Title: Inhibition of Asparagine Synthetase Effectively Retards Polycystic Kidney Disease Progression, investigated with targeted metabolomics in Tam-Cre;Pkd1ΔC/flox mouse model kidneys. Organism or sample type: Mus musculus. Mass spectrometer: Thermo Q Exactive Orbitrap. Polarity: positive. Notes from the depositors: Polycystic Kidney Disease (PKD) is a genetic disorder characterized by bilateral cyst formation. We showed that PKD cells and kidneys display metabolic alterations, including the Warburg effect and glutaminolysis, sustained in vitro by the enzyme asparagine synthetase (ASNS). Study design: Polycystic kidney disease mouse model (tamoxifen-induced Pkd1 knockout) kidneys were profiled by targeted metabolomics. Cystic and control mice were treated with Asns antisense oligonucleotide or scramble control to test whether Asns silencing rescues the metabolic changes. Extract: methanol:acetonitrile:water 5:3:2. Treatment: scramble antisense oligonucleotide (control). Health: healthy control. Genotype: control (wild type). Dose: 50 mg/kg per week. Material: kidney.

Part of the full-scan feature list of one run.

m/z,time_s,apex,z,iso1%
142.086,41,2.2e5,-,-
247.093,41,2.2e5,-,-
291.137,41,2.1e5,-,-
128.071,41,2.0e5,-,-
217.118,41,1.8e6,-,-
153.041,41,1.8e6,-,-
262.165,41,1.8e6,-,-
215.016,41,1.8e6,-,-
245.077,41,1.6e6,-,-
153.066,41,1.6e6,-,-
364.065,41,1.6e6,1,16
169.036,41,1.5e6,-,-
215.048,41,1.5e6,-,-
311.160,41,1.5e6,-,-
203.139,41,1.5e6,-,-
133.061,41,1.5e6,-,-
231.170,41,1.5e6,-,-
133.032,41,1.5e6,-,-
247.129,41,1.4e6,-,-
192.032,41,1.4e6,-,-
143.118,41,1.3e6,-,-
188.103,41,1.3e6,-,-
285.102,41,1.3e6,-,-
261.144,41,1.2e6,-,-
215.139,41,1.1e6,-,-
233.113,41,1.1e6,-,-
184.060,41,1.0e6,-,-
309.089,41,1.0e6,-,-
245.161,41,1.0e6,-,-
298.115,41,9.9e5,-,-
219.134,41,9.9e5,-,-
322.107,41,9.8e5,-,-
298.097,41,9.5e5,-,-
208.064,41,9.5e5,-,-
179.048,41,9.4e5,-,-
148.043,41,8.6e5,-,-
276.144,41,8.6e5,-,-
233.150,41,8.3e5,-,-
220.129,41,8.3e5,-,-
178.134,41,8.2e5,-,-
136.076,41,8.1e5,-,-
251.070,41,7.9e5,-,-
281.149,41,7.8e5,-,-
367.150,41,7.8e5,-,-
234.145,41,7.7e5,-,-
394.164,41,7.1e5,-,-
276.180,41,7.0e5,-,-
115.050,41,7.0e5,-,-
172.060,41,6.8e5,-,-
738.174,41,6.7e5,-,-
290.160,41,6.7e5,-,-
262.128,41,6.5e5,-,-
145.050,41,6.4e5,-,-
222.079,41,6.4e5,-,-
303.071,41,6.3e5,-,-
284.099,41,6.3e5,-,-
290.135,41,6.0e5,-,-
291.163,41,5.8e5,-,-
188.092,41,5.6e5,-,-
246.091,41,5.6e5,-,-
191.048,41,5.5e5,-,-
176.092,41,5.3e5,-,-
285.156,41,5.2e5,-,-
211.069,41,5.1e5,-,-
245.186,41,5.0e5,-,-
147.044,41,4.9e5,-,-
113.035,41,4.7e5,-,-
245.113,41,4.7e5,-,-
201.087,41,4.7e5,-,-
280.166,41,4.7e5,-,-
114.055,41,4.4e5,-,-
349.118,41,4.3e5,-,-
231.134,41,4.1e5,-,-
433.105,41,4.0e5,-,-
314.123,41,4.0e5,-,-
194.048,41,3.8e5,-,-
251.139,41,3.8e5,-,-
278.572,41,3.8e5,-,-
258.054,41,3.7e5,-,-
318.166,41,3.7e5,-,-
77.023,41,3.6e5,-,-
209.056,41,3.5e5,-,-
259.165,41,3.5e5,-,-
154.061,41,3.4e5,-,-
233.059,41,3.4e5,-,-
255.134,41,3.4e5,-,-
190.144,41,3.4e5,-,-
238.093,41,3.2e5,-,-
227.103,41,3.2e5,-,-
155.045,41,3.0e5,-,-
154.050,41,3.0e5,-,-
227.043,41,2.9e5,-,-
265.085,41,2.6e5,-,-
321.130,41,2.3e5,-,-
238.038,41,2.3e5,-,-
316.212,41,2.2e5,-,-
85.029,41,2.1e5,-,-
156.066,41,2.0e5,-,-
371.604,41,1.9e5,-,-
122.027,41,1.9e5,-,-
124.039,41,1.6e5,-,-
250.038,42,1.0e6,-,-
190.107,42,7.0e5,-,-
195.123,42,4.7e5,-,-
158.081,42,3.1e5,-,-
261.058,42,3.1e5,-,-
275.110,42,2.4e5,-,-
220.118,42,1.0e6,-,-
172.097,42,9.7e5,-,-
217.105,42,7.1e5,-,-
261.131,42,6.2e5,-,-
182.985,42,4.8e5,-,-
239.149,42,4.5e5,-,-
141.959,42,3.9e5,-,-
264.054,42,2.8e5,-,-
112.018,42,2.0e5,-,-
143.034,42,1.7e5,-,-
172.977,42,8.3e5,-,-
212.043,42,6.7e5,-,-
111.020,42,5.7e5,-,-
99.512,42,4.4e5,-,-
113.964,42,3.6e5,-,-
82.537,42,1.9e5,-,-
184.985,42,1.7e5,-,-
258.119,42,1.6e5,-,-
178.071,42,1.5e5,-,-
131.501,42,1.5e5,-,-
360.150,42,1.4e5,-,-
111.519,42,1.2e5,-,-
490.177,42,1.2e5,-,-
116.034,42,9.3e4,-,-
235.165,42,1.6e6,1,10
251.037,42,4.2e5,-,-
128.018,42,2.8e5,-,-
542.068,42,1.2e5,-,-
198.053,42,1.1e5,-,-
324.059,42,1.0e5,-,-
164.008,42,8.5e4,-,-
159.051,43,1.3e6,-,-
195.003,43,3.5e5,-,-
261.037,43,1.6e5,-,-
193.155,43,1.3e5,-,-
193.930,43,1.2e5,-,-
169.986,43,9.6e4,-,-
366.109,43,9.6e4,-,-
206.055,43,9.1e4,-,-
173.021,43,1.8e6,-,-
175.126,43,9.4e5,1,9
246.170,43,3.7e5,-,-
247.058,43,2.4e5,-,-
298.036,43,1.7e5,-,-
275.053,43,1.5e5,-,-
233.053,43,1.1e5,-,-
221.121,43,9.7e4,-,-
333.564,43,8.5e4,-,-
325.043,43,3.3e5,-,-
744.083,43,1.8e5,-,-
290.087,43,1.4e5,-,-
155.010,43,1.2e5,-,-
113.000,43,4.9e5,-,-
372.545,43,4.5e5,2,25
371.036,43,1.5e5,-,-
177.039,44,2.5e5,-,-
560.079,44,9.0e4,-,-
140.011,44,8.6e4,-,-
333.570,44,2.2e5,-,-
666.133,44,1.1e5,-,-
168.032,44,8.5e4,-,-
283.175,44,1.7e5,-,-
305.157,44,1.5e5,-,-
308.082,44,1.5e5,-,-
130.159,44,9.2e4,-,-
187.000,44,7.7e4,-,-
191.962,45,7.9e4,-,-
192.032,45,5.0e5,1,6
153.041,45,3.3e5,-,-
210.135,45,8.0e4,-,-
304.103,46,9.3e4,-,-
234.145,46,7.7e4,-,-
100.076,46,6.1e5,-,-
159.028,46,9.4e4,-,-
218.113,46,8.3e4,-,-
206.045,46,8.4e5,1,10
230.990,46,4.4e5,1,6
153.066,46,2.7e5,-,-
217.118,46,2.5e5,-,-
176.055,46,1.7e5,-,-
208.064,46,1.4e5,-,-
184.060,46,1.4e5,-,-
205.064,46,1.1e5,-,-
175.955,46,8.3e4,-,-
172.956,46,8.9e5,1,5
448.290,46,4.0e5,1,22
236.998,46,3.2e5,-,-
252.972,46,1.5e5,-,-
272.020,46,1.1e5,-,-
284.134,46,9.9e4,-,-
175.090,46,9.3e4,-,-
198.037,46,7.7e4,-,-
343.211,47,3.0e5,-,-
